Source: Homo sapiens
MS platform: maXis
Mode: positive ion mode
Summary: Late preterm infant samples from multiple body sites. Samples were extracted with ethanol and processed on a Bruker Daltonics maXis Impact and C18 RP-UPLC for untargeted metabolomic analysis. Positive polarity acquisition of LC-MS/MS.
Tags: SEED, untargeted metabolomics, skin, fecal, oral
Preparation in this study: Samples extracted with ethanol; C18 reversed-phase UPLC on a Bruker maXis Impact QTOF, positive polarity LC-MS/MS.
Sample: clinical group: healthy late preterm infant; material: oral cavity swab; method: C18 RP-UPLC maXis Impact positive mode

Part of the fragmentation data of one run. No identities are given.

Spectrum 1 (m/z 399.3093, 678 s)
m/e	intensity
115.9663	51
133.9717	22
147.1172	36
191.1423	49
246.0918	19
248.0700	31
264.1006	42
271.1103	41
278.0847	20
331.9523	19
344.6693	22
352.6810	191
353.1826	47
353.6778	39
397.2931	45
399.3103	999

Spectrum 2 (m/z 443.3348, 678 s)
m/e	intensity
147.1163	34
179.0690	59
248.0767	28
259.0324	59
264.1038	54
266.0983	57
271.1088	34
315.0983	85
325.1512	27
344.6557	35
345.1645	26
352.6802	635
353.1817	264
353.6812	340
354.1800	111
355.1813	42
389.1714	51
403.2031	34
441.3246	51
443.3351	999

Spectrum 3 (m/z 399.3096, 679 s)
m/e	intensity
116.9727	31
117.9611	20
133.9755	25
147.1160	24
191.1432	30
248.0720	33
250.0671	18
344.6703	17
352.6782	152
353.1861	41
353.6798	40
397.2919	17
399.3094	999

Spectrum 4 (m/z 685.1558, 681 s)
m/e	intensity
99.0803	523
115.0760	415
117.0919	729
175.1361	537
313.1985	596
380.2430	546
389.2499	537
408.2579	460
409.2712	753
437.2840	448
438.2906	999
445.2782	467
447.2952	819
467.8177	467
496.3369	701
505.3366	844
506.3436	431
525.8553	434
554.3806	530
563.3839	642
621.4224	774
679.4567	678

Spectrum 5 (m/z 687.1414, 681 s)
m/e	intensity
117.0918	72
175.1334	35
186.1253	32
313.1972	43
351.2226	33
380.2487	76
389.2519	67
409.2691	75
409.7711	34
438.2905	38
445.2799	35
447.2923	95
467.3120	73
467.8109	35
496.3359	58
496.8356	34
505.3338	53
525.3525	45
563.3779	58
621.4208	97
679.4628	59
687.1420	999

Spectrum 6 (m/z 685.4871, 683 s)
m/e	intensity
117.0914	477
157.1212	357
175.1331	542
186.1259	519
233.1765	313
380.2456	638
389.2517	873
409.2684	897
409.7694	481
438.2881	724
447.2958	999
467.3139	744
467.8128	337
496.3347	498
496.8358	381
503.3224	326
505.3363	846
525.3572	412
563.3773	758
621.4223	967
679.4631	899
680.4686	422

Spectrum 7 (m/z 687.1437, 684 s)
m/e	intensity
117.0918	48
157.1039	29
175.1358	33
313.1998	31
351.2255	36
371.2424	34
380.2473	39
389.2522	52
409.2677	70
438.2901	71
447.2941	77
467.3127	57
467.8145	27
496.3340	52
505.3351	64
525.3536	33
554.3771	27
563.3772	60
621.4199	54
679.4641	86
680.4645	34
687.1414	999

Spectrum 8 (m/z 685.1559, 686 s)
m/e	intensity
117.0914	580
175.1322	396
186.1258	350
233.1751	382
313.1991	357
351.2267	306
371.2431	352
380.2479	419
389.2515	764
409.2680	746
438.2913	768
438.7935	279
447.2938	999
467.3105	647
467.8123	374
496.3320	592
505.3380	714
525.3541	463
563.3806	562
621.4240	684
679.4611	795
680.4680	300

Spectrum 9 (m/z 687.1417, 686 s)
m/e	intensity
99.0817	28
117.0918	38
175.1338	35
186.1238	35
313.1959	28
351.2274	34
380.2482	46
389.2513	60
409.2694	65
438.2903	77
438.7937	35
447.2938	70
467.3113	57
496.3323	57
505.3362	68
525.3569	41
554.3740	36
563.3777	47
621.4166	63
679.4633	76
680.4647	28
687.1414	999

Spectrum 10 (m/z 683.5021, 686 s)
m/e	intensity
117.0921	786
157.1043	348
175.1339	376
233.1756	402
365.1363	476
366.1436	345
380.2489	708
389.2516	753
409.2690	760
438.2893	999
438.7913	430
447.2963	918
467.3116	676
467.8173	450
496.3285	564
496.8329	472
505.3355	733
525.3538	506
563.3770	619
621.4216	763
679.4635	829
680.4649	303

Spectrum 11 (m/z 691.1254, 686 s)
m/e	intensity
174.0723	44
203.0921	46
249.0636	56
261.1331	43
307.1067	46
423.1939	51
505.3376	58
621.4203	49
679.4620	83
687.1405	199
687.4761	999
687.8096	858
688.1459	410
688.4773	138

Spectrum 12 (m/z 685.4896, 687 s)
m/e	intensity
117.0918	542
157.1205	333
175.1319	490
331.2103	365
351.2281	428
380.2461	610
389.2519	650
409.2693	758
409.7702	475
438.2903	797
438.7932	507
447.2919	999
467.3104	768
467.8135	413
496.3310	517
505.3375	817
525.3515	467
525.8600	354
563.3787	645
621.4194	874
679.4620	771
680.4664	403

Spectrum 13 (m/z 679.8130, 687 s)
m/e	intensity
117.0919	221
157.1229	82
175.1335	156
186.1250	109
233.1744	82
337.1056	424
338.1096	129
365.1370	999
366.1377	194
380.2476	167
389.2514	168
409.2693	239
409.7706	130
438.2912	185
438.7928	79
447.2940	257
467.3133	217
496.3318	81
505.3369	176
525.3548	105
563.3759	142
621.4189	123

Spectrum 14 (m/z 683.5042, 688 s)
m/e	intensity
117.0923	702
175.1338	422
186.1241	360
233.1755	341
331.2111	319
366.1389	327
380.2469	485
389.2518	628
409.2691	647
409.7701	361
438.2908	745
447.2919	999
467.3109	746
467.8127	335
496.3350	432
496.8353	362
505.3373	673
525.3580	370
554.3778	322
563.3787	607
621.4218	733
679.4659	737

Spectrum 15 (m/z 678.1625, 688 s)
m/e	intensity
117.0918	181
157.1216	81
175.1337	143
233.1750	81
337.1051	515
338.1073	80
365.1380	999
366.1419	181
380.2491	139
389.2538	175
409.2660	161
438.2899	193
438.7969	80
447.2968	149
467.3095	102
467.8127	104
496.3331	153
496.8352	81
505.3350	145
525.3527	107
563.3758	107
621.4205	99

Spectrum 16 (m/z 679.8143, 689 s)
m/e	intensity
117.0919	221
157.1216	109
175.1328	150
186.1247	116
337.1057	494
365.1372	999
366.1395	192
380.2475	163
389.2525	249
409.2736	179
438.2894	219
438.7950	169
447.2945	317
467.3103	249
467.8123	98
496.3323	187
496.8336	150
505.3385	285
525.3544	162
563.3740	175
621.4213	153
622.4175	95

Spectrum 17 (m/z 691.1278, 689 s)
m/e	intensity
249.0632	40
687.1389	119
687.4764	999
687.8092	653
688.1462	345
688.4811	133

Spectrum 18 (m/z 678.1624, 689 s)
m/e	intensity
117.0924	157
157.1046	89
157.1223	94
175.1331	111
186.1241	100
337.1055	404
338.1122	90
365.1365	999
366.1409	198
380.2500	203
380.7474	106
389.2534	147
409.2711	166
438.2903	159
438.7900	96
447.2935	236
467.3112	205
467.8148	85
496.3339	116
505.3359	158
525.3501	121
621.4180	117

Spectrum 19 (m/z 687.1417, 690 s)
m/e	intensity
117.0912	49
175.1326	37
233.1743	26
351.2268	29
371.2425	27
380.2478	37
389.2520	55
409.2696	65
438.2902	72
438.7920	36
447.2935	72
467.3123	65
467.8130	33
496.3330	42
496.8342	29
505.3364	63
525.3538	44
563.3809	61
621.4232	51
679.4628	60
680.4683	25
687.1415	999

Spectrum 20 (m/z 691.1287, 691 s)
m/e	intensity
249.0626	41
679.4651	50
687.1420	129
687.4745	999
687.8094	866
688.1434	425
688.4792	120
688.8190	44

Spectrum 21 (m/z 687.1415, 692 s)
m/e	intensity
117.0921	49
175.1329	33
186.1251	30
313.1988	25
351.2269	28
380.2483	48
389.2548	51
409.2691	59
438.2921	59
438.7924	25
447.2952	69
467.3105	58
467.8145	30
496.3320	45
496.8342	30
505.3365	59
525.3544	40
525.8549	27
563.3793	52
621.4211	60
679.4636	60
687.1412	999

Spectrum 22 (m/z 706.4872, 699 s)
m/e	intensity
115.0760	33
117.0889	33
157.1061	35
186.1259	46
313.2036	47
331.2124	27
365.1381	670
366.1428	136
380.2464	41
389.2493	47
409.2733	57
438.2864	49
447.2946	67
467.3068	47
496.3338	45
505.3382	57
525.3569	46
554.8834	27
563.3762	55
621.4138	45
679.4639	83
706.4882	999

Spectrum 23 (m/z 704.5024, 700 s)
m/e	intensity
99.0809	79
117.0929	127
186.1237	76
233.1736	101
365.1363	999
366.1432	209
380.2427	99
389.2477	113
409.2693	72
438.2907	172
438.7908	96
447.2938	141
467.3038	159
467.8097	149
496.3353	87
496.8260	76
505.3335	203
525.3585	81
563.3793	149
619.4058	68
621.4213	103
679.4648	126

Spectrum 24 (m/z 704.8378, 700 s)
m/e	intensity
115.0773	104
117.0903	69
157.1051	82
175.1346	101
351.2299	69
365.1367	999
366.1397	141
371.2462	53
389.2541	133
409.2715	101
438.2916	105
438.7924	56
447.2963	82
467.3092	143
467.8092	60
496.3278	100
505.3361	87
525.3476	71
554.3740	78
563.3813	87
621.4149	92
679.4620	147

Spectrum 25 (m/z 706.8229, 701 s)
m/e	intensity
115.0769	50
117.0930	55
175.1330	64
342.2241	53
365.1373	858
366.1397	152
380.2472	107
389.2542	86
409.2687	143
438.2875	102
438.7913	62
447.2913	65
467.3124	108
467.8090	51
496.3306	81
496.8340	58
505.3347	70
525.3527	80
563.3821	70
621.4219	59
679.4622	95
706.8215	999

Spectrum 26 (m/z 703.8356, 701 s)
m/e	intensity
115.0762	135
117.0920	270
186.1244	145
313.1988	117
351.2262	122
365.1362	999
366.1381	146
380.2504	159
389.2518	214
409.2734	171
438.2906	279
447.2945	225
467.3158	246
467.8109	134
496.3349	255
505.3347	174
525.3512	195
563.3752	154
583.4020	118
621.4172	184
679.4577	153
680.4620	147

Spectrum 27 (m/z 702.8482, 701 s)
m/e	intensity
99.0846	155
117.0915	278
175.1315	250
233.1744	155
365.1361	999
380.2444	246
389.2529	269
409.2691	363
409.7698	152
438.2905	325
438.7912	161
447.2926	423
467.3091	475
467.8125	192
496.3310	270
496.8327	146
505.3328	276
525.3550	186
563.3801	327
583.3962	163
621.4147	185
679.4600	240

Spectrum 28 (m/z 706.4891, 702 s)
m/e	intensity
117.0921	48
175.1337	48
233.1725	37
313.2007	44
365.1369	375
366.1407	71
380.2484	55
389.2501	68
409.2647	90
438.2858	61
438.7900	43
447.2961	75
467.3120	79
496.3334	64
496.8329	54
505.3412	49
525.3504	45
554.3817	34
563.3763	70
621.4232	54
679.4649	65
706.4893	999

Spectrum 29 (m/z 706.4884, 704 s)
m/e	intensity
175.1332	28
186.1237	33
331.2098	25
351.2244	29
365.1369	221
366.1417	47
380.2487	50
389.2548	51
409.2669	52
438.2884	57
438.7933	27
447.2958	56
467.3113	48
496.3324	56
505.3359	56
525.3510	45
525.8548	27
563.3771	43
621.4185	60
679.4603	59
680.4661	27
706.4874	999

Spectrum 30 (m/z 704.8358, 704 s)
m/e	intensity
117.0915	300
175.1335	231
186.1250	158
233.1764	142
365.1364	999
366.1426	187
380.2482	171
389.2520	228
409.2692	324
438.2910	350
438.7928	173
447.2924	416
467.3148	245
467.8093	155
496.3311	252
496.8375	150
505.3361	234
525.3576	242
554.3773	219
563.3818	367
621.4197	302
679.4604	270

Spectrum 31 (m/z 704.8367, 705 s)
m/e	intensity
117.0918	295
175.1340	222
186.1249	197
351.2271	206
365.1367	999
380.2476	356
389.2519	305
409.2672	446
438.2884	442
438.7932	170
447.2950	512
467.3093	418
496.3316	376
496.8328	180
505.3363	359
525.3553	223
554.3735	252
554.8738	204
563.3758	290
621.4236	350
679.4637	298
680.4680	175

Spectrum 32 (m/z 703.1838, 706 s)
m/e	intensity
117.0909	598
175.1348	591
186.1250	400
365.1369	837
380.2480	740
389.2511	781
409.2694	716
409.7698	499
438.2887	983
438.7924	455
447.2932	999
467.3127	694
467.8136	400
496.3307	552
496.8377	370
505.3327	643
525.3512	560
525.8510	367
554.3762	418
563.3770	651
621.4202	619
679.4617	810

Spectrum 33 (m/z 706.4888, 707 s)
m/e	intensity
117.0911	34
175.1329	34
365.1373	124
366.1405	26
380.2483	39
389.2507	43
409.2695	61
438.2909	63
438.7898	32
447.2931	60
467.3109	62
467.8117	29
496.3328	51
496.8354	29
505.3347	48
525.3527	35
554.3776	28
563.3804	43
583.3995	26
621.4230	54
679.4637	47
706.4893	999

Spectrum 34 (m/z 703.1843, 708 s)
m/e	intensity
99.0820	321
117.0919	736
175.1332	448
186.1219	352
233.1741	329
313.2021	319
365.1371	659
380.2498	530
389.2523	681
409.2707	950
409.7709	328
438.2897	999
438.7901	370
447.2928	851
467.3132	723
496.3319	805
496.8354	426
505.3361	666
525.3534	684
563.3776	540
621.4196	716
679.4620	843

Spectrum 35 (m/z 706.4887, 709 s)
m/e	intensity
117.0918	32
175.1329	24
365.1373	97
380.2489	37
389.2523	42
409.2679	47
409.7716	27
438.2919	69
438.7950	29
447.2940	57
467.3117	56
467.8143	28
496.3304	40
505.3351	48
525.3552	31
525.8538	20
554.3730	25
563.3760	37
621.4207	50
679.4655	44
680.4648	20
706.4891	999

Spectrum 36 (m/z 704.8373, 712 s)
m/e	intensity
117.0917	487
175.1330	539
186.1263	461
365.1376	999
371.2423	413
380.2475	615
389.2511	713
409.2690	928
409.7686	379
438.2916	947
438.7939	510
447.2954	821
467.3104	847
467.8122	351
496.3325	859
496.8366	421
505.3380	646
525.3553	578
554.3765	451
563.3779	802
621.4212	707
679.4636	879

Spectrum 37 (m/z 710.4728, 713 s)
m/e	intensity
365.1373	142
706.4854	165
706.8228	999
707.1571	677
707.4898	314
707.8237	94

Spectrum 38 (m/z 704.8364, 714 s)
m/e	intensity
117.0910	432
186.1230	373
313.2000	371
351.2249	302
365.1374	999
380.2482	556
389.2505	660
409.2688	746
409.7678	321
438.2886	837
438.7927	337
447.2940	779
467.3111	826
467.8122	352
496.3336	557
505.3368	672
525.3538	442
525.8542	326
563.3780	630
621.4194	639
679.4616	722
680.4665	334

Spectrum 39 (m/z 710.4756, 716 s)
m/e	intensity
365.1357	254
366.1384	51
706.4897	184
706.8224	999
707.1577	634
707.4905	355
707.8262	118
708.1629	44

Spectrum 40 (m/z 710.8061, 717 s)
m/e	intensity
247.0500	41
249.0601	59
365.1369	390
366.1407	148
621.4246	48
679.4641	46
706.4872	65
706.8235	266
707.1558	999
707.4908	657
707.8229	270
708.1613	57

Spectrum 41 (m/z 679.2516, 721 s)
m/e	intensity
337.1038	441
338.1058	91
365.1358	999
366.1402	276

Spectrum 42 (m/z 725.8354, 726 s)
m/e	intensity
175.1326	23
313.1979	20
380.2470	37
380.7487	19
389.2516	42
409.2681	43
409.7661	34
438.2910	42
438.7881	26
447.2932	37
467.3142	46
467.8056	25
496.3345	35
496.8383	28
505.3409	24
525.3503	28
554.3730	26
563.3778	21
583.8994	19
621.4205	23
679.4665	32
725.8351	999

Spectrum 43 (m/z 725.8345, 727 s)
m/e	intensity
117.0926	17
175.1297	20
186.1242	20
313.1987	21
380.2487	20
389.2523	35
409.2705	27
409.7656	22
438.2914	32
447.2956	38
467.3087	39
496.3294	22
496.8375	23
505.3349	23
525.3508	26
525.8524	19
554.3678	15
563.3654	24
583.3953	15
621.4219	22
679.4669	30
725.8354	999

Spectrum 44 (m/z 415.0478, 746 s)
m/e	intensity
105.0343	406
149.0599	999
150.0627	114
150.9843	108
168.9942	51
195.0095	99
212.9826	140
230.9935	48
239.0005	198
265.0143	46
283.0260	239
284.0272	49
